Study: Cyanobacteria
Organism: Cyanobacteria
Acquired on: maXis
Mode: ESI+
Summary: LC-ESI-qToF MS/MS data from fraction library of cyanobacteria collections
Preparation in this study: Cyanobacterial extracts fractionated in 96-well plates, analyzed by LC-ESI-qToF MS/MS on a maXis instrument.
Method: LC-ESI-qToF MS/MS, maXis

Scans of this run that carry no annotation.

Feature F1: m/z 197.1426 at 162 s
|m/z|Relative|
|-----|-----|
|194.9999|14|
|179.1057|100|
|174.9684|11|
|161.0923|31|
|157.0779|12|
|152.1152|12|
|139.0794|14|
|138.9662|11|
|137.0983|12|
|136.1378|12|
|136.0589|12|
|135.1152|30|
|134.0995|12|
|133.1000|41|
|123.0426|11|
|122.0976|13|
|121.1005|13|
|107.0862|69|
|105.0703|34|
|98.1315|12|
|92.0627|11|
|91.0528|12|

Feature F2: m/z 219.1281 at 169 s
|m/z|Relative|
|-----|-----|
|217.1031|100|
|193.0737|25|
|188.0663|25|
|187.0471|18|
|183.0977|29|
|181.0652|18|
|180.9420|18|
|178.9456|21|
|176.0771|20|
|175.9345|25|
|173.1009|18|
|168.0439|19|
|165.0548|17|
|162.9731|27|
|161.0480|22|
|159.0052|19|
|151.1156|20|
|148.9513|18|
|143.9955|20|
|141.9612|26|
|134.9630|27|
|107.9864|18|

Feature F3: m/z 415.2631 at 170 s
|m/z|Relative|
|-----|-----|
|277.1553|3|
|238.1080|4|
|237.1090|11|
|221.1080|3|
|220.1028|13|
|219.0996|100|

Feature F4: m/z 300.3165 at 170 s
|m/z|Relative|
|-----|-----|
|280.2046|31|
|278.0737|22|
|258.0354|24|
|241.0856|22|
|236.1707|23|
|229.0905|26|
|221.1035|25|
|220.1018|100|
|219.1004|52|
|209.1554|22|
|208.1748|25|
|200.1349|21|
|185.1335|26|
|181.1107|21|
|165.0957|22|
|162.9712|47|
|161.0986|22|
|149.0291|28|
|145.1020|28|
|140.1435|42|
|125.1084|27|
|123.1178|23|

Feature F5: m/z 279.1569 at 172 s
|m/z|Relative|
|-----|-----|
|277.1019|64|
|277.0127|70|
|261.0984|39|
|260.9841|38|
|257.1179|46|
|250.1534|43|
|233.1164|100|
|232.1058|37|
|223.1124|37|
|221.0803|65|
|219.1006|83|
|206.0869|39|
|205.0827|42|
|185.9980|42|
|175.1093|41|
|163.0769|38|
|159.9816|41|
|159.1145|80|
|115.0564|45|
|111.9824|40|
|107.0539|40|
|98.0685|41|

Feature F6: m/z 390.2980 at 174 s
|m/z|Relative|
|-----|-----|
|376.2304|100|
|375.2181|8|
|374.2089|7|
|358.2174|32|
|329.1684|8|
|313.1758|5|
|306.1802|5|
|277.1561|6|
|263.1452|5|
|225.1498|6|
|180.0874|5|
|173.1346|5|
|163.1149|6|
|154.0642|5|
|152.0497|9|
|149.0240|12|
|147.0870|5|
|129.0681|5|
|117.0698|5|
|116.0680|5|
|101.0069|5|
|97.0131|6|

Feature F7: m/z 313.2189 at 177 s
|m/z|Relative|
|-----|-----|
|311.1506|30|
|295.1655|38|
|293.1699|36|
|284.1314|26|
|283.1362|29|
|270.1583|71|
|270.1210|31|
|255.1321|65|
|252.1439|38|
|237.1086|100|
|225.9866|23|
|218.1558|32|
|192.1124|26|
|185.0979|23|
|184.8733|30|
|173.1346|26|
|165.0825|26|
|157.1027|32|
|155.0420|24|
|151.0444|26|
|128.0745|32|
|105.0680|26|

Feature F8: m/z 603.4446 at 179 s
|m/z|Relative|
|-----|-----|
|533.1953|2|
|460.2449|3|
|458.6754|2|
|400.1860|2|
|369.0289|3|
|365.1821|2|
|334.0927|2|
|333.1296|4|
|315.1852|4|
|314.1812|22|
|313.1772|100|
|313.1355|3|
|279.1093|2|
|271.1327|2|
|270.1593|3|
|269.0786|2|
|255.1353|10|
|254.1501|3|
|249.1471|3|
|211.1390|2|
|206.0810|2|
|153.1326|2|

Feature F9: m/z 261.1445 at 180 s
|m/z|Relative|
|-----|-----|
|259.2792|29|
|259.1332|47|
|259.1125|48|
|241.1778|39|
|235.1226|30|
|234.1104|32|
|233.1145|61|
|213.0255|32|
|205.0939|32|
|202.0024|29|
|200.0726|32|
|195.0525|39|
|191.0575|28|
|184.1395|70|
|183.1337|100|
|173.0927|34|
|151.0787|37|
|144.9950|28|
|125.1349|38|
|119.9544|28|
|109.0600|30|
|101.0204|34|

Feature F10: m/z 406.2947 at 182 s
|m/z|Relative|
|-----|-----|
|404.1708|11|
|392.2592|11|
|391.2505|13|
|390.2458|100|
|389.2328|12|
|388.2282|35|
|372.2347|39|
|330.1804|11|
|329.1694|21|
|314.2281|10|
|309.1436|10|
|303.1536|13|
|293.0996|9|
|275.1347|9|
|193.0873|9|
|168.0927|10|
|166.0762|9|
|163.1130|9|
|157.0978|13|
|147.1233|10|
|131.0865|10|
|97.0082|11|

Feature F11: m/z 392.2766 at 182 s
|m/z|Relative|
|-----|-----|
|390.2426|10|
|376.2296|9|
|374.2166|12|
|371.6906|8|
|317.1599|10|
|314.1797|28|
|313.1775|100|
|284.1619|9|
|284.0948|9|
|279.1367|13|
|255.1760|8|
|255.1344|11|
|244.9814|9|
|208.1073|13|
|177.0987|10|
|160.1099|8|
|149.0206|8|
|146.0296|9|
|138.0505|8|
|137.0983|8|
|131.0916|11|
|101.0027|26|

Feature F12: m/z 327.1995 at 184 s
|m/z|Relative|
|-----|-----|
|325.2049|74|
|325.1412|39|
|285.2829|37|
|271.1104|68|
|267.2137|40|
|266.9325|39|
|266.0815|36|
|266.0392|37|
|261.1290|40|
|260.1588|37|
|251.1239|100|
|249.1444|40|
|247.0946|36|
|240.0300|39|
|238.0673|36|
|223.1304|40|
|176.0401|39|
|173.0904|36|
|170.0021|51|
|163.1126|37|
|161.0884|42|
|114.0937|37|

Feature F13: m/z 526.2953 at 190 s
|m/z|Relative|
|-----|-----|
|523.2591|39|
|477.2534|36|
|461.1814|36|
|434.1601|33|
|414.2622|97|
|395.2782|36|
|378.2722|34|
|375.2679|34|
|374.2643|72|
|336.8706|33|
|279.1432|40|
|245.1374|34|
|242.1991|34|
|234.0898|36|
|217.1258|38|
|212.1179|39|
|207.1153|35|
|197.1319|33|
|143.0848|100|
|138.1021|37|
|99.0781|33|
|94.0629|36|

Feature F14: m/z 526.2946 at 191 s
|m/z|Relative|
|-----|-----|
|524.3065|84|
|512.3428|86|
|510.2956|57|
|504.2365|62|
|463.2649|74|
|415.2614|63|
|414.2639|90|
|414.2118|100|
|392.2910|64|
|379.2559|64|
|378.2363|90|
|356.2607|56|
|329.2089|53|
|311.1240|56|
|248.1374|62|
|242.1882|76|
|183.1207|69|
|183.0895|66|
|179.0787|58|
|162.0598|58|
|152.1423|53|
|119.0889|52|

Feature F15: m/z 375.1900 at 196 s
|m/z|Relative|
|-----|-----|
|373.2542|62|
|373.2050|90|
|373.0470|58|
|358.2189|100|
|356.6555|57|
|305.1333|85|
|296.0716|59|
|291.0023|65|
|286.8422|60|
|273.1784|62|
|264.1671|57|
|259.1300|65|
|244.1170|57|
|223.1546|72|
|222.0858|78|
|221.0730|85|
|195.1059|65|
|191.1489|70|
|176.9921|64|
|173.1022|57|
|148.9855|67|
|127.0344|62|

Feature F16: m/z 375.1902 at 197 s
|m/z|Relative|
|-----|-----|
|373.1962|100|
|367.7883|35|
|359.0261|33|
|313.1756|38|
|305.1390|46|
|267.1009|46|
|253.1174|33|
|245.1155|47|
|237.0937|54|
|222.0853|38|
|197.1398|39|
|175.0988|33|
|170.1111|36|
|169.0487|33|
|161.1010|33|
|160.9899|33|
|151.0715|38|
|150.0437|42|
|122.0668|40|
|120.0788|33|
|107.0435|33|
|97.0642|38|

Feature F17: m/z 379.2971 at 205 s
|m/z|Relative|
|-----|-----|
|377.2269|100|
|377.1626|18|
|376.2286|28|
|369.2233|22|
|340.1056|19|
|335.2607|21|
|331.2325|20|
|326.2215|18|
|320.1262|19|
|279.0956|19|
|266.1805|20|
|258.1143|22|
|246.1469|20|
|244.1717|19|
|226.9504|20|
|210.1135|19|
|191.0985|20|
|185.1301|19|
|167.0337|18|
|136.0352|23|
|119.0493|18|
|91.0558|23|

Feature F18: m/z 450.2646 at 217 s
|m/z|Relative|
|-----|-----|
|434.2805|73|
|427.1612|69|
|408.1879|80|
|407.2919|80|
|407.2437|70|
|405.1784|69|
|390.2783|66|
|388.9311|73|
|384.2598|72|
|370.1916|86|
|355.1803|77|
|350.0949|77|
|307.1721|77|
|304.8982|69|
|271.1207|77|
|257.1381|88|
|218.0661|89|
|205.1209|69|
|189.0838|88|
|179.0629|100|
|153.0750|64|
|131.0861|75|

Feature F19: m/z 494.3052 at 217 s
|m/z|Relative|
|-----|-----|
|492.2950|83|
|468.6940|100|
|455.7961|79|
|437.0591|78|
|423.2961|88|
|411.9796|69|
|391.1593|83|
|379.2408|72|
|358.1377|74|
|357.1443|84|
|317.9885|72|
|301.0331|95|
|298.1263|72|
|295.1585|72|
|266.7904|91|
|264.0965|71|
|223.1047|69|
|219.0986|71|
|216.1340|67|
|203.1310|79|
|202.1396|78|
|187.0047|69|

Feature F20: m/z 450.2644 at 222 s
|m/z|Relative|
|-----|-----|
|447.2518|92|
|413.1078|82|
|406.2330|71|
|400.2874|69|
|395.2593|69|
|390.9001|71|
|382.2036|69|
|381.2240|76|
|374.2745|71|
|353.4130|77|
|351.2803|71|
|331.3109|71|
|309.8558|74|
|297.8691|74|
|260.7350|86|
|258.1901|73|
|257.1425|100|
|245.1429|89|
|213.0621|68|
|179.1252|69|
|123.1191|76|
|119.0836|76|

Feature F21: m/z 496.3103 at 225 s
|m/z|Relative|
|-----|-----|
|494.2227|100|
|493.2193|13|
|479.2384|14|
|478.2324|20|
|460.6865|10|
|453.3022|8|
|438.2126|9|
|417.2147|12|
|384.2447|9|
|374.1743|10|
|366.1656|9|
|316.0757|8|
|300.1227|9|
|297.1289|9|
|266.9110|9|
|260.9213|9|
|254.1074|8|
|221.1300|9|
|207.1237|9|
|198.0194|13|
|167.0150|11|
|109.0656|8|

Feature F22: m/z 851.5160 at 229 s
|m/z|Relative|
|-----|-----|
|839.3492|7|
|837.4653|7|
|771.7249|7|
|739.6187|7|
|662.8805|9|
|599.3465|10|
|592.9529|7|
|492.2066|7|
|466.2092|8|
|461.2088|7|
|446.2392|7|
|444.2701|7|
|439.2006|15|
|438.1992|28|
|437.1933|100|
|414.1285|8|
|413.2584|7|
|361.2296|9|
|329.2468|7|
|306.3394|10|
|303.1715|8|
|207.1414|7|

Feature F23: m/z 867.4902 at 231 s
|m/z|Relative|
|-----|-----|
|781.2794|7|
|773.7282|6|
|757.6783|6|
|607.3286|6|
|589.2626|7|
|534.2471|5|
|524.1950|7|
|516.1534|6|
|463.9569|5|
|455.1668|16|
|454.1710|10|
|454.1007|5|
|453.1659|100|
|438.1970|6|
|437.1865|7|
|346.9058|5|
|334.1431|6|
|308.9854|5|
|306.2458|6|
|295.1907|7|
|279.0822|9|
|158.9584|7|

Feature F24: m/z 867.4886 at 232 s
|m/z|Relative|
|-----|-----|
|865.5052|7|
|809.4161|6|
|789.3045|6|
|726.6743|7|
|660.5074|8|
|455.1793|18|
|454.1721|35|
|453.3470|7|
|453.2470|8|
|453.1656|100|
|453.0335|6|
|438.0150|7|
|437.1916|20|
|367.7036|7|
|303.1585|6|
|295.2357|7|
|285.1754|6|
|277.1315|6|
|247.1504|6|
|185.0058|6|
|180.0782|7|
|132.9869|6|

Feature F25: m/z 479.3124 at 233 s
|m/z|Relative|
|-----|-----|
|429.1818|90|
|414.2595|73|
|358.6525|100|
|357.6659|78|
|337.1111|88|
|330.1620|77|
|320.1090|88|
|317.6715|87|
|272.9474|80|
|264.1533|80|
|248.1633|100|
|240.0975|85|
|235.1440|97|
|227.0977|85|
|222.1889|75|
|201.9176|90|
|193.1038|88|
|180.1023|80|
|165.0188|90|
|153.1253|83|
|142.9418|72|
|137.0816|80|

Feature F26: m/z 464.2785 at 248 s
|m/z|Relative|
|-----|-----|
|461.2877|67|
|461.2364|58|
|456.8283|78|
|449.3612|57|
|448.3537|63|
|435.3545|58|
|425.2339|64|
|411.1997|56|
|391.6584|96|
|373.9421|54|
|350.8539|56|
|332.2227|68|
|324.9764|56|
|292.0310|74|
|282.0961|61|
|250.1944|63|
|244.9939|54|
|204.0269|100|
|196.0321|60|
|168.0592|72|
|135.1228|83|
|125.0972|71|

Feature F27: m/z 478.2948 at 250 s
|m/z|Relative|
|-----|-----|
|476.3954|19|
|476.3445|27|
|476.2166|100|
|475.1120|23|
|459.2639|29|
|435.0055|21|
|429.8788|21|
|360.1690|36|
|359.1879|22|
|350.1868|22|
|324.1732|21|
|313.1693|25|
|286.1105|26|
|270.1439|26|
|262.8646|28|
|228.1544|20|
|222.9488|29|
|171.1063|21|
|156.9491|31|
|149.0458|28|
|136.9771|31|

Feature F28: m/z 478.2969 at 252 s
|m/z|Relative|
|-----|-----|
|476.3370|25|
|476.2162|100|
|475.3802|21|
|449.3856|19|
|448.2179|21|
|441.2856|21|
|441.1436|17|
|419.2308|17|
|401.2372|16|
|398.8890|18|
|397.3208|17|
|391.2048|23|
|382.1314|20|
|381.6881|17|
|378.3987|23|
|366.0797|16|
|341.2332|17|
|315.6987|19|
|313.9722|17|
|302.1475|18|
|264.1400|25|
|261.1571|22|

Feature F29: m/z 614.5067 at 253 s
|m/z|Relative|
|-----|-----|
|611.3277|97|
|603.3141|63|
|595.2477|63|
|558.1812|57|
|557.3071|53|
|527.1969|71|
|476.2131|51|
|464.2122|100|
|447.1776|51|
|436.1756|60|
|421.2292|54|
|402.2778|57|
|379.2673|100|
|372.2383|57|
|361.9717|50|
|355.1970|53|
|278.8462|64|
|259.1286|69|
|235.1373|69|
|193.1393|61|
|193.0951|53|
|120.0915|54|

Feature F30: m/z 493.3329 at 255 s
|m/z|Relative|
|-----|-----|
|491.2544|8|
|475.1328|8|
|464.2185|7|
|413.2813|9|
|409.9367|10|
|360.1729|15|
|354.2003|8|
|302.9122|7|
|277.1632|15|
|276.1535|14|
|275.1058|10|
|270.7815|8|
|255.1181|11|
|249.1589|15|
|248.1624|100|
|240.1039|10|
|219.0762|8|
|205.0622|8|
|186.9186|8|
|176.1059|8|
|166.0297|10|
|149.0454|7|
